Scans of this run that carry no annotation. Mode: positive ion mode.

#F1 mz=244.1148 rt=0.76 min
# > 40 %
127.0505
# 10–40 %
117.0544 244.1167 128.0532
# ≤ 10 %
212.0909 162.0449 166.0817 229.1119 100.0477 112.0718 100.0728 179.9764 141.1023 197.1310 189.0448 235.9582

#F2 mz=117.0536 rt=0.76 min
# > 40 %
100.0726 92.9458 102.0208
# 10–40 %
99.0409

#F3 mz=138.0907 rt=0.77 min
# > 40 %
138.0912
# ≤ 10 %
134.0172

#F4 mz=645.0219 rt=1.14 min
# > 40 %
645.0172 270.0283 377.8684 425.8180 317.1947 347.2406 517.5094 607.5257 352.8547 520.5652 182.9152 611.0593 260.0098 381.1704
# 10–40 %
443.0068 627.1979 428.9883 538.7873 641.5042 384.2300 391.0867 362.3297 387.0193 584.0081 317.1103 451.4294

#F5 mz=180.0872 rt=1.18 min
# > 40 %
180.0884
# 10–40 %
158.0641
# ≤ 10 %
126.9521 147.1142 86.0920 165.0381 127.0758 129.1102 149.0230 125.9622 96.9694 139.9568 178.0725 91.0560 111.9653 176.0183

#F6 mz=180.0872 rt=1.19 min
# > 40 %
180.0870
# ≤ 10 %
139.9659 84.9562 97.0677 127.0757 136.0520 175.9861 117.0510 147.0371 155.0840 130.1051 162.0530 147.1113 94.0665 137.0458 164.0448 90.9450 160.9918

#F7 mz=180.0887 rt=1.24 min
# > 40 %
180.0890
# ≤ 10 %
158.0912 157.9722 81.0703 130.0837 95.9639 131.9959 86.0993 84.9371

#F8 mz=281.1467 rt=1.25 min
# > 40 %
136.0757
# 10–40 %
281.1490 138.0867
# ≤ 10 %
188.0681 277.9028 263.1380 274.9122 147.0265 235.1585 188.9152 134.0566 166.0537 170.9212 182.0802 210.1228 264.1216

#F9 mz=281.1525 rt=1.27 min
# > 40 %
136.0751
# 10–40 %
137.0779 235.1397 220.0616 247.1322 243.2121
# ≤ 10 %
85.1007 258.9428 225.0682 253.0517 182.0497 236.1294 211.9404 251.0529 181.1186 166.0694

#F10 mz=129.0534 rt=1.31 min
# > 40 %
129.0521
# 10–40 %
111.0430 84.0773
# ≤ 10 %
106.9914 100.9775 88.9523 114.9637

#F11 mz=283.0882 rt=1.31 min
# > 40 %
136.0613
# 10–40 %
281.1515 209.1114 265.2640
# ≤ 10 %
111.0812 142.9615 137.0596 236.1167 253.1266 216.0844 245.2844 184.1116 246.1824 217.0338 198.1223 138.1155

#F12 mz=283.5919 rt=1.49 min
# > 40 %
136.0617
# 10–40 %
265.2523 119.0376
# ≤ 10 %
208.0698 266.1052 89.0588 266.0776 210.9971 257.0295 101.0555 137.0633 240.1476 118.0640 190.0286 244.8857 179.0141 208.9912 97.0967 266.0098 166.0711

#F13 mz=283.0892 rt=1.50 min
# > 40 %
136.0616
# 10–40 %
231.9957 99.0437 116.0382 233.9394
# ≤ 10 %
236.9001 276.9268 271.1783 169.0596 216.0866 143.1057 131.0686 150.0634 247.0021 135.1174 163.1507 137.0690 247.2435 264.9313

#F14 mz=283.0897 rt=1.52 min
# > 40 %
136.0618
# 10–40 %
261.0058 173.9665 195.1750
# ≤ 10 %
269.9037 170.0400 265.2464 137.0466 188.0362 137.0598

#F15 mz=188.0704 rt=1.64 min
# > 40 %
188.0719 146.0596
# 10–40 %
118.0662 181.9527 144.0789
# ≤ 10 %
117.0711 147.0625 146.0367 97.9677 171.0694 135.9434 136.9532 141.0510 159.9670 163.9423 128.9425 129.0675 142.9687 182.9195 120.9753 154.9629 86.1000 128.0897 178.9350

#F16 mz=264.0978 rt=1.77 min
# > 40 %
171.0412 146.0608
# 10–40 %
129.0310 120.0435 174.0543 264.0999 101.0338
# ≤ 10 %
184.0578 156.9991 243.0862 147.0627 133.1079 132.0449 175.0554 217.0708 247.1403 226.9637 162.0882 218.0757 262.1481 132.1039 134.9983 233.1275 130.0321 262.0781 111.0766

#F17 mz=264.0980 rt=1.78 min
# > 40 %
171.0385 174.0537 146.0594 129.0296
# 10–40 %
264.0943 101.0354 172.0440 91.0500 94.0635
# ≤ 10 %
178.0869 230.9420 262.1579 237.8844 120.0419 246.1786 99.0585 173.0678 121.0596 86.0920 132.0459 132.1040 134.0860 147.0628 227.0911 118.0514 92.0501 216.0737 249.1082 218.0770 143.0461 246.1496 133.0454 175.0593 242.8953

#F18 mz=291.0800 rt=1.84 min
# > 40 %
291.0825 289.0889
# ≤ 10 %
230.0644 265.0921 171.9932 120.9821 189.0398 136.0641 231.0834 248.8977 132.0499 282.9097 207.0492 232.0826 86.0941 263.0462 166.0858 289.0399 254.0763 133.0193 132.1002 203.8641 221.0091 273.0743 141.0625 238.0276 159.0727 217.1031 231.1716 251.0814 114.0542 234.0474 248.0126 227.0520 117.0392 221.0691

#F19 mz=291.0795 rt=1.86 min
# > 40 %
289.0883 291.0829
# ≤ 10 %
150.0780 181.0357 159.0358 265.0934 177.0391 221.0727 115.0059 231.0822 136.0687 230.0950 242.9773 146.0631 251.0821 187.0269 165.9227 266.9285 253.0342 157.0522 211.0874 273.0904 159.0707 254.9842

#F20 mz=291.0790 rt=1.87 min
# > 40 %
289.0909 291.0788
# 10–40 %
177.0390
# ≤ 10 %
189.0438 221.0737 265.0979 230.0526 223.0828 133.0160 181.0401 232.0890 239.0811 97.0834 249.0343 289.0246 195.0516 274.1468 130.0471 152.0855 213.1533 205.0098 239.0287 249.0605 96.0476 205.0393 222.0129 248.0252 270.0454 289.1869 170.0406 268.9678 231.0771 275.1165 115.0040 150.0741 153.0068

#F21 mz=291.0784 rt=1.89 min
# > 40 %
289.0910 291.0804
# ≤ 10 %
249.0463 177.0360 133.0196 222.0176 231.0780 163.0223 288.9135 265.0999 187.1053 158.0556 232.0879 207.0932 279.0804 195.0609 248.0580 133.0851 223.0282 273.1192 203.0966

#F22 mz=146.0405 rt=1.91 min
# > 40 %
146.0410 126.0421
# 10–40 %
133.0209 103.0369
# ≤ 10 %
107.0007 113.0369 142.0404 115.0045 125.0471 133.9590 115.9663 122.0393 127.0405 133.0866 80.9633 132.9557 88.9913

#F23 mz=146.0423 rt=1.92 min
# > 40 %
146.0417 126.0429
# 10–40 %
113.0344 133.0340 129.0941 133.0165 122.0409 125.0239 111.0013 74.9512
# ≤ 10 %
121.9685 122.0208 134.0354 142.9537

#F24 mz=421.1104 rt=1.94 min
# > 40 %
421.1085
# ≤ 10 %
332.1065 419.1208 255.9597 261.1275 81.0676 327.1373 123.0884 373.0913 265.1063 393.2208 221.0771 337.1391 135.1133 228.0337 240.8823 298.1559 397.0053 338.1307 170.9074 262.0178 163.0528 205.0774 230.1442 309.0373 173.0931 384.1852 217.1590 159.0790 243.1205 359.0794 419.0252 399.1647

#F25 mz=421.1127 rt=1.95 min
# > 40 %
421.1130
# ≤ 10 %
419.2272 247.0354 152.0805 173.0915 276.1204 313.9121 385.0764 255.1272 266.1424 195.0524 171.0618 180.0517 191.0416 261.1324 376.1171 186.9873 172.1129 283.1110 375.0740 227.2011 269.0968 371.1129 385.8643 377.1668 389.1108 180.0811 240.0910 376.1533 259.9525 404.1045 303.1452 392.1320 363.0868 227.0054 380.9965

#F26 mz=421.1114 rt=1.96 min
# > 40 %
421.1115
# ≤ 10 %
299.0413 347.2227 265.0433 328.0953 185.1584 151.0324 239.0888 305.0092 375.1655 419.1582 352.9318 397.0305 400.2270 419.2340 152.1411 159.1165 186.1201 210.0718 285.0260 291.1085 293.0715 403.9073 257.0677 314.1624 419.3662 245.1097 376.0407 263.1054 313.1262 395.8546 402.0438 215.0850 223.9976 387.3454 418.2285

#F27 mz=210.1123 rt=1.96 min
# > 40 %
168.0708 196.0647
# 10–40 %
153.0716 191.1157 192.1005 195.0525 122.0595 145.0153

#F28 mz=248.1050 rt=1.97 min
# > 40 %
155.0453
# 10–40 %
94.0646 174.0541
# ≤ 10 %
113.0329 213.0585 218.9693 85.0408 127.0474 245.9970 121.0838 149.1880 85.0323 213.8825 242.0163 136.0831 235.9703 124.0876 146.0559 144.1024 139.0555 205.9872 155.0165 192.0751 203.0907

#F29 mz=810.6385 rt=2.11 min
# > 40 %
170.0826 188.0906 608.2233 138.0566
# 10–40 %
128.0715 168.0656 200.0564 622.0315 421.1454 189.0977 186.0753 663.7836 610.2477 182.0475 406.1520 589.1363 667.1793 613.0767 146.0840 375.9839 609.2331 588.3260 447.0588 606.1433
# ≤ 10 %
227.1005 619.6916 777.3068 456.0669 670.0946 148.0775 395.0164 411.9201 541.6673 674.3947 218.0623 245.9345

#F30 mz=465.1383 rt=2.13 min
# > 40 %
465.1388
# ≤ 10 %
203.0568 449.1955 423.3087 463.0569 133.0124 247.1091 356.1907 161.0822 190.1285 305.1638 183.0795 297.1126 126.0532 205.0138 239.0818 261.1131 410.9866 432.8222 441.0741 189.0217 199.0179 175.0058 213.1266 462.8082 371.1689 87.0446 116.0701 272.1697 381.0534 267.0294 269.1014 295.1970 398.2139 462.1922 297.0383

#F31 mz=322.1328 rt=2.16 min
# > 40 %
320.1400
# 10–40 %
322.1353
# ≤ 10 %
319.1401 262.1321 320.0471 120.0869 176.1045 301.9850 248.0154 250.1352 261.1413

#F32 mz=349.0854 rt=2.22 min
# > 40 %
349.0865
# ≤ 10 %
221.0703 331.1918 347.1662 109.1234 291.0763 287.0919 305.0791 219.0314 247.0792 334.8694 262.0192 261.1198 138.9851 258.9372 205.0177 230.1000 297.1245 195.0569 200.1871 309.0891 177.0401 265.1024 275.1168 115.0077 137.0155 160.0720 207.0505 293.0719 347.1259 127.0703 142.0592 289.1762 303.1645 311.1115 117.0754

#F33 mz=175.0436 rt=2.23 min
# > 40 %
175.0446
# 10–40 %
155.0483 146.0431
# ≤ 10 %
126.0443 133.0313 83.0873 138.0251 143.0329 163.0198 154.0150 129.0313 135.0487 145.9892 141.0470 129.9715 133.0178 151.9381 113.9610 128.1001

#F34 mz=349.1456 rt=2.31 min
# > 40 %
349.1477
# 10–40 %
347.1761 261.1283 275.1128
# ≤ 10 %
291.1423 176.1890 242.0685 243.0790 182.0817 173.1275 97.0981 232.0895 142.9931 258.1256 330.1138 169.0901 247.9298 158.0932 201.1217 117.0716 172.9870 205.0307 233.0900 306.0930 306.9558 205.0997 227.9986 258.1465 200.0548 333.0777 197.1337 120.0401 204.1369 217.0831 305.1620 204.0697

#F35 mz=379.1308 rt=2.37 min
# > 40 %
377.1421 379.1301
# 10–40 %
319.1369 277.0958
# ≤ 10 %
251.0810 207.0535 291.1094 233.0695 321.1184 221.0690

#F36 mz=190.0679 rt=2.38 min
# > 40 %
190.0679
# 10–40 %
161.0653
# ≤ 10 %
148.0571 139.0510 168.0535 126.0435 113.0404 181.0400 145.0169 152.0570 163.0260 146.0408 129.1071 103.0187 117.0353 138.0372 145.0515 122.0275 125.0273 135.0497 82.0073 144.0875 164.2109 167.0385 120.0777 133.0300 155.0445 132.9548 143.0049 144.9492 161.0334 177.0263

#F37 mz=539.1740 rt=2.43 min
# > 40 %
539.1758
# 10–40 %
419.2244
# ≤ 10 %
537.1966 537.1520 142.9367 109.0806 508.2379 537.2546 177.0982 420.2317 98.0579 380.4384 181.1031 233.0924 438.2321 496.1170 303.1528 523.1609 391.3862 397.7120 399.1197 240.0673 269.0556 325.1009 478.2093 270.1165 521.2325 195.0746 353.0198 486.7079 171.1124 267.1538 317.0928 397.0433 439.2446 521.1425

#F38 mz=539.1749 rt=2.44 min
# > 40 %
539.1743
# 10–40 %
419.2275
# ≤ 10 %
537.1998 135.0784 301.1315 457.2254 413.1802 120.0955 236.1110 371.1763 474.1745 522.7664 200.1095 537.2748 155.0811 203.1033 220.1404 203.9986 282.9904 201.0078 377.1566 452.0990 517.2543 327.1379 335.1351 455.3188 467.3211 479.1843 243.1260 244.1282 298.1683 472.1596 537.1501 405.0177 462.1696 210.9504

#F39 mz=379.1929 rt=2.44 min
# > 40 %
377.1429 379.1932
# 10–40 %
319.1352
# ≤ 10 %
347.1653 201.1241 229.1168 376.0407 136.0768 230.1284 247.1168 321.1156 377.0713 127.0894 116.0654 244.0768 285.3426 370.1587 146.0598 202.0588 301.1698 113.0453 113.0717 167.0226 376.9106 140.0662 211.0962 231.1758 275.0978 320.1358 276.9715 322.0766 333.1142 174.9711 309.1154

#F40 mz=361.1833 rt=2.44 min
# > 40 %
361.1799 305.1561
# 10–40 %
303.1393 237.0079 183.1165 215.1434 228.1394 359.2585 243.1374 118.0893 197.1267 86.0934 275.1127 296.2159 132.0827 298.1735 344.0749 140.0106 359.1707 238.9109 327.1274 102.0510 223.0971 169.1327 244.0632 359.0928 100.0745 109.1017 136.0732 240.0390 251.1625 307.9914 187.1487 210.0711 221.0620 122.0348

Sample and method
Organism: Homo sapiens
Acquired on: maXis
Study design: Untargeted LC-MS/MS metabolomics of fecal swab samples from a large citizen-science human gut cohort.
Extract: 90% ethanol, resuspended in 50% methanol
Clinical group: healthy
Material: feces
Data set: AmericanGut3K dataset
